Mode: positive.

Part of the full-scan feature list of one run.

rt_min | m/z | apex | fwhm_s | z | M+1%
2.54 | 154.994 | 2.1e1 | 5 | - | -
2.55 | 149.061 | 4.8e1 | 3 | - | -
2.56 | 103.058 | 2.4e1 | 6 | - | -
2.56 | 389.203 | 1.0e1 | 5 | - | -
2.58 | 114.968 | 1.3e1 | 4 | - | -
2.60 | 102.089 | 1.3e1 | 3 | - | -
2.61 | 158.002 | 1.3e1 | 8 | - | -
2.61 | 110.017 | 1.0e1 | 3 | - | -
2.62 | 186.959 | 2.6e1 | 5 | - | -
2.63 | 112.968 | 1.0e1 | 4 | - | -
2.65 | 112.956 | 8.9e0 | 3 | - | -
2.65 | 143.968 | 8.1e0 | 3 | - | -
2.66 | 371.009 | 1.6e1 | 3 | - | -
2.66 | 154.999 | 2.3e1 | 7 | - | -
2.67 | 382.179 | 9.1e0 | 4 | - | -
2.67 | 157.135 | 8.1e0 | 3 | - | -
2.67 | 391.188 | 8.1e0 | 3 | - | -
2.69 | 159.966 | 1.1e1 | 4 | - | -
2.71 | 308.090 | 3.2e1 | 4 | - | -
2.71 | 202.113 | 2.7e1 | 3 | - | -
2.71 | 110.017 | 7.1e0 | 4 | - | -
2.72 | 186.956 | 2.6e1 | 4 | - | -
2.73 | 281.158 | 1.7e1 | 4 | - | -
2.73 | 132.102 | 8.1e0 | 3 | - | -
2.73 | 130.006 | 7.5e0 | 5 | - | -
2.74 | 100.512 | 8.1e0 | 5 | - | -
2.75 | 114.969 | 1.7e1 | 8 | - | -
2.76 | 112.015 | 9.1e0 | 6 | - | -
2.77 | 154.999 | 2.6e1 | 3 | - | -
2.77 | 422.156 | 1.2e1 | 3 | - | -
2.78 | 112.958 | 1.3e1 | 7 | - | -
2.78 | 117.955 | 1.0e1 | 7 | - | -
2.81 | 102.092 | 2.5e1 | 12 | - | -
2.82 | 111.019 | 2.9e1 | 12 | - | -
2.84 | 114.972 | 1.0e1 | 6 | - | -
2.85 | 113.963 | 5.2e1 | 5 | - | -
2.85 | 159.032 | 2.1e1 | 3 | - | -
2.86 | 331.001 | 1.4e1 | 3 | - | -
2.87 | 132.104 | 1.4e1 | 4 | - | -
2.87 | 100.509 | 1.0e1 | 14 | - | -
